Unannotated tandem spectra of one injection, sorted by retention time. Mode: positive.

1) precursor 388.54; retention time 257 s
mass/charge	Abund
388.60	100
388.56	63
353.47	50
353.44	37
307.42	29
371.50	26
388.54	26
335.44	22
307.39	21
388.65	20
325.45	19
325.41	19
261.33	16
371.46	15
335.41	14
317.42	14
129.18	12
275.36	12
247.34	12
289.36	10
146.85	6

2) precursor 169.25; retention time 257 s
mass/charge	Abund
127.20	100
169.25	73
109.17	34
81.15	32
151.22	26
99.14	25
141.23	25
123.20	19
71.12	17
85.15	16
95.14	8
95.18	7
55.07	6
83.13	6
67.12	6
79.13	6
111.15	4
169.22	3
98.13	3
123.17	2
81.11	2
109.14	1
85.11	1

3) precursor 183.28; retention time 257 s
mass/charge	Abund
99.14	100
183.28	63
114.08	40
165.25	37
123.20	35
71.12	30
125.18	28
137.23	26
97.16	24
95.18	20
155.26	20
81.15	15
127.20	14
93.16	14
67.12	9
109.17	9
119.20	9
57.00	7
142.10	6
132.10	6
151.19	5
69.10	4
119.09	4
91.04	4
73.01	3
123.17	3
55.07	2
81.11	2
160.13	2
119.06	2
85.11	2

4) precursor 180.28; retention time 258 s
mass/charge	Abund
136.21	100
164.27	99
108.19	98
114.08	98
85.15	97
164.23	94
122.18	64
140.13	62
99.14	59
173.55	59
117.09	55
95.18	54
123.20	54
94.16	50
124.20	46
67.12	44
154.24	42
173.54	42
79.13	40
99.06	37
57.00	28
122.14	27
148.13	25
102.07	23
94.98	22

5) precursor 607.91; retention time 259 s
mass/charge	Abund
447.67	100
589.88	68
279.41	42
350.52	42
448.67	30
590.89	28
196.29	26
173.54	24
307.43	13
84.13	12
173.55	11
280.41	7
465.69	6
247.35	5
222.33	5
351.52	5
306.73	4
141.24	4
219.33	4
390.58	4
417.55	4
598.51	4
169.26	4
384.15	4
591.72	4
414.03	4
123.91	4
261.90	4
123.03	3
76.06	3
328.39	3

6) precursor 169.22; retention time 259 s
mass/charge	Abund
127.20	100
169.25	73
109.17	39
81.15	34
151.22	30
141.23	26
99.14	26
123.20	19
71.12	19
85.15	16
95.14	9
55.07	8
79.13	7
169.22	7
95.18	7
67.12	7
83.13	7
141.19	5
98.13	4
81.11	3
123.17	3
85.11	2
126.16	1
137.16	1
109.14	1
83.10	1

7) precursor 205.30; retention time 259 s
mass/charge	Abund
205.30	100
205.34	55
159.25	21
145.22	14
173.54	9
161.23	7
190.30	4
149.17	4
187.31	4
141.19	3
175.26	3
169.22	3
99.14	3
75.10	3
146.23	3
145.21	3
71.12	3
187.27	2
160.26	2
205.25	2
205.26	2
98.13	1
85.11	1
95.11	1
164.84	1
112.89	1
77.11	1
76.11	1

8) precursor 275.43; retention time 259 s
mass/charge	Abund
86.18	100
132.23	64
84.13	46
144.21	28
275.43	25
275.41	24
258.39	16
275.45	9
198.31	8
257.38	7
212.34	6
69.14	6
116.19	6
162.24	6
275.38	5
170.29	4

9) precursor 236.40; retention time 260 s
mass/charge	Abund
236.40	100
236.36	15
236.43	14
163.30	9
218.37	3
218.33	3
236.33	3
164.31	3
177.33	2
162.29	2
190.31	2
195.28	2
148.26	2
176.28	2
177.28	2
176.32	2
177.23	1
173.15	1
82.06	1

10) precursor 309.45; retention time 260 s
mass/charge	Abund
88.13	100
309.45	64
250.39	60
252.37	43
192.29	41
165.25	32
309.49	30
149.24	27
291.42	23
208.34	22
59.11	21
191.30	19
292.41	15
132.21	13
160.23	12
190.31	12
157.21	4

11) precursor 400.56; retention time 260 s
mass/charge	Abund
365.49	100
400.61	78
347.46	69
319.43	63
383.51	55
365.45	41
383.48	38
337.46	28
111.15	28
400.52	28
382.49	27
301.41	27
366.48	25
400.55	25
99.14	25
354.54	24
347.42	23
384.51	22
127.16	22
319.40	18
169.22	13
155.19	12
305.37	11

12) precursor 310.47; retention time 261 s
mass/charge	Abund
310.47	100
88.13	33
250.39	16
252.37	12
310.51	10
192.29	10
165.25	9
149.24	7
208.34	6
191.30	6
132.21	5
190.31	4
160.23	4
232.36	3
176.28	3
161.26	2
157.21	1
103.14	1
127.16	1

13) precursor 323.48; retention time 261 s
mass/charge	Abund
307.43	100
308.42	93
88.13	76
293.40	73
280.40	56
262.37	48
265.38	46
220.31	46
248.34	42
93.13	40
266.37	36
307.47	35
293.44	34
124.20	34
290.39	33
247.35	33
191.30	32

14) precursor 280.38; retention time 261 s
mass/charge	Abund
188.24	100
280.38	74
220.30	37
136.20	29
206.27	17
280.47	15
113.14	12
248.32	10
280.43	10
148.24	5
160.22	5
248.34	4
262.37	3
147.24	2
216.27	2
202.29	2
178.25	2
189.25	2
280.42	2
220.28	1
162.20	1

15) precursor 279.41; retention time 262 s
mass/charge	Abund
147.24	100
188.24	93
279.41	37
279.37	36
220.30	30
136.20	29
206.27	15
219.27	12
279.45	12
248.32	11
113.14	9
149.17	9
261.38	7
247.35	5
160.22	5
262.37	4
229.32	4
201.25	4
233.36	3
247.39	3
219.33	3
220.28	2
216.27	1
162.20	1

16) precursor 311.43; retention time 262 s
mass/charge	Abund
311.47	100
88.13	24
311.51	12
251.40	11
293.44	10
253.38	9
135.18	7
161.26	7
193.30	7
166.26	6
103.14	6
89.13	5
294.39	5
311.43	5
252.37	5
192.29	5
209.32	4
165.25	4

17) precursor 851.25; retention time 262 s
mass/charge	Abund
173.54	100
187.29	34
142.23	20
647.97	19
544.80	19
330.49	15
834.23	15
401.60	11
822.30	10
731.06	10
138.19	10
317.59	9
170.23	9
419.39	9
838.86	8
493.22	8
819.90	8
388.22	8
192.68	8
228.38	8
188.30	7
116.19	7
163.74	7
127.21	6
171.33	6
160.51	6
102.90	5
97.06	5

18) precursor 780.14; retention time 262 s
mass/charge	Abund
173.54	100
187.29	40
576.86	31
142.23	24
330.49	20
173.53	19
290.46	19
277.35	12
780.14	12
138.19	12
206.76	12
187.31	11
126.18	11
111.15	10
243.12	10
373.17	10
148.93	9
167.05	8
162.37	8
139.05	8
132.80	8
141.15	7
112.43	7
100.10	7
103.80	7
94.45	6
89.59	5
85.11	5
87.95	5

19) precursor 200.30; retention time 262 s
mass/charge	Abund
200.31	100
115.09	37
200.34	32
136.08	16
55.99	15
159.12	12
97.06	9
157.24	9
200.36	9
81.15	5
108.06	5
200.33	4
200.40	4
200.27	4
154.11	4
91.04	4
73.01	3
95.18	3
173.54	3
200.44	3
182.30	3
126.25	3
123.20	3
118.08	2
138.12	2
129.08	2
98.16	2
146.84	2
140.21	2
90.03	2
146.85	2
59.98	2
118.05	2
114.08	2
146.83	2
200.24	2

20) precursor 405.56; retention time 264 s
mass/charge	Abund
405.57	100
286.39	54
405.61	35
405.53	23
173.55	11
154.21	10
387.54	8
371.50	7
405.64	7
388.54	7
196.27	7
387.50	7
371.46	6
353.47	6
370.49	6
287.39	5
353.44	4
405.49	3
339.41	3

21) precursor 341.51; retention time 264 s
mass/charge	Abund
341.51	100
282.44	22
324.43	5
326.47	5
341.55	4
323.48	4
307.42	4
325.45	4
341.47	3
324.47	3
207.31	2
251.39	2
296.41	2
283.44	2
173.54	2
195.32	2
166.21	1

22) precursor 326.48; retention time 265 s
mass/charge	Abund
326.52	100
326.48	59
88.13	20
99.08	20
326.55	18
308.42	16
326.45	15
308.45	12
233.27	11
310.44	10
309.45	10
266.40	9
203.31	9
308.49	8
280.40	8
189.28	7
177.27	7
291.41	7
251.29	6
115.15	5
175.17	5
127.16	5

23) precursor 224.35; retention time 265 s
mass/charge	Abund
224.35	100
114.08	55
192.29	39
93.16	38
224.39	32
224.31	31
160.13	31
132.10	30
165.22	26
164.27	23
142.10	18
91.14	17
121.18	15
79.13	11
105.17	10
206.32	10
173.54	9
129.20	8
174.26	8
155.14	8
58.12	7
156.13	6
183.17	6
224.28	4
73.01	4
178.13	3
57.00	3
192.22	3
91.04	3
201.17	2

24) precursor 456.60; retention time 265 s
mass/charge	Abund
421.53	100
421.57	77
456.64	67
439.56	64
439.60	50
375.48	47
393.51	45
403.50	44
403.54	44
456.60	33
456.67	30
357.45	28
357.49	27
173.55	25
422.53	21
438.58	21
329.43	20
343.42	19
389.47	13
439.52	11
421.50	11

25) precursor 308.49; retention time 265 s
mass/charge	Abund
308.49	100
308.53	21
291.42	20
308.45	20
265.42	12
247.39	8
308.42	8
120.20	8
231.34	5
277.39	5
180.28	4
230.35	4
290.39	4
248.37	4
202.32	4
191.31	4

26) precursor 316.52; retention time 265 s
mass/charge	Abund
102.19	100
316.53	65
123.24	23
81.15	7
62.12	6
115.15	5
128.23	4
84.16	3
103.20	3
316.47	2
184.35	2
95.18	1
58.12	1
173.54	1
124.24	1

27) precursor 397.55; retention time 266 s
mass/charge	Abund
397.56	100
397.59	97
380.51	60
381.50	52
363.47	48
379.53	46
173.54	27
363.50	27
362.48	26
380.47	26
365.50	26
345.48	25
317.42	24
381.53	23
335.44	21
201.29	20
127.16	11

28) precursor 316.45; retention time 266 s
mass/charge	Abund
102.19	100
316.52	69
123.24	25
81.15	6
62.12	6
115.15	5
128.23	5
84.16	3
184.35	3
316.47	3

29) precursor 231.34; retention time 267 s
mass/charge	Abund
231.34	100
72.15	47
231.29	20
132.23	18
216.30	12
123.21	12
188.28	12
231.38	9
173.54	7
55.11	6
231.37	4
95.14	3
189.25	3
156.23	3
203.32	3
231.40	3
173.55	3
141.19	2
181.23	2
97.12	1
150.10	1
114.14	1
219.89	1
106.07	1

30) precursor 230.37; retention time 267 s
mass/charge	Abund
230.38	100
212.30	66
70.13	45
230.35	40
152.22	34
170.25	27
198.27	24
124.20	20
184.28	16
230.40	14
198.31	13
107.19	11
130.22	11
230.36	11
230.31	11
115.15	10
230.41	10
101.12	7
146.85	6
146.85	5
55.07	5
230.25	5
146.86	5
223.93	4
146.84	4

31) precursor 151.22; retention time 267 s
mass/charge	Abund
109.17	100
123.20	36
151.23	29
81.15	24
105.17	18
151.26	14
89.15	13
91.14	11
79.13	11
95.18	10
98.61	10
95.14	10
151.27	8
67.12	8
96.10	7
151.24	7
87.09	6
93.16	6
114.08	5
69.10	4
103.08	2

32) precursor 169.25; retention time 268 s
mass/charge	Abund
109.17	100
111.15	66
169.22	41
123.20	33
151.23	30
81.15	23
169.25	14
83.13	7
95.18	6
67.08	6
79.13	6
107.19	6
137.16	5
141.19	5
71.12	4
95.14	4
127.20	4
67.12	4
55.07	4
109.14	4
141.23	4
81.11	3
98.13	3
111.15	2
93.13	2
85.11	1
95.11	1
126.16	1

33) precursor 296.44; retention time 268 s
mass/charge	Abund
296.44	100
250.39	29
165.25	18
149.24	17
296.48	15
208.34	14
238.34	13
192.29	11
191.30	10
74.10	8
296.52	6
132.21	5
105.17	5
178.26	4
223.35	4
254.39	4
133.20	4
127.17	1

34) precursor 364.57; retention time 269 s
mass/charge	Abund
364.57	100
364.54	29
332.51	27
364.50	12
347.47	6
333.52	6
347.50	5
323.44	5
124.23	4
314.49	3
319.44	3
333.47	3
333.44	3
364.61	3
346.47	2
111.15	2
287.35	1
127.16	1

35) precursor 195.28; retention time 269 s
mass/charge	Abund
179.22	100
151.22	61
123.20	55
137.20	54
81.15	47
137.23	47
109.17	43
95.18	40
179.33	39
179.28	33
79.13	32
91.14	31
95.14	30
119.20	30
179.25	28
109.21	28
93.16	25
114.08	24
123.17	23
73.01	17
146.85	14
133.17	14
55.07	13
115.08	11
146.86	10
146.84	10
124.16	10

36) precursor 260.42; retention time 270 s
mass/charge	Abund
260.42	100
260.33	52
200.25	44
95.15	21
111.17	18
152.23	7
102.16	6
109.18	5
260.39	5
59.12	4
136.22	4
214.37	3
135.21	3
130.22	3
260.46	3
94.12	3
201.31	3
201.25	2
196.30	2
232.30	2
159.18	1
260.29	1
169.17	1

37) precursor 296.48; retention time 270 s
mass/charge	Abund
296.44	100
250.39	30
296.48	22
165.25	18
149.24	18
208.34	14
296.52	13
238.34	13
192.29	12
191.30	11
74.10	9
105.17	6
132.21	6
190.31	5
160.23	5
254.39	5
178.26	4

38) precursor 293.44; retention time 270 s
mass/charge	Abund
250.39	100
165.25	57
149.24	47
208.34	42
192.29	39
238.34	37
191.30	31
74.10	25
163.25	24
105.17	18
132.21	16
254.39	15
190.31	15
278.41	13
223.35	13
160.23	13
178.26	12

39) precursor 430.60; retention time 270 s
mass/charge	Abund
283.46	100
89.15	36
397.51	30
133.22	30
379.48	24
351.46	17
397.54	17
415.53	16
173.54	15
369.48	15
379.51	14
305.40	11
177.29	11
284.46	10
361.49	9
333.43	9
319.40	8
365.45	6
277.35	5

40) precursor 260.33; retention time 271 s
mass/charge	Abund
260.33	100
260.42	85
200.25	81
95.15	35
111.17	30
152.23	13
102.16	12
109.18	11
201.31	9
260.39	8
59.12	8
136.22	6
232.31	5
135.21	4
260.46	4
94.12	4
225.37	4
214.37	4
159.18	4
196.30	3
154.20	1
169.17	1
260.29	1

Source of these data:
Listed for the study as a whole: Synechococcus, environmental samples
MS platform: Orbitrap ID-X
Preparation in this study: Solid-phase extraction (PPL) of marine DOM and algal extracts; LC-MS/MS on Orbitrap ID-X, positive mode, data-dependent MS2.
Run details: extract: PPL solid-phase extraction; method: Orbitrap ID-X, positive mode, MS2
Project: DOM Interlab-LCMS 2021 - lab13
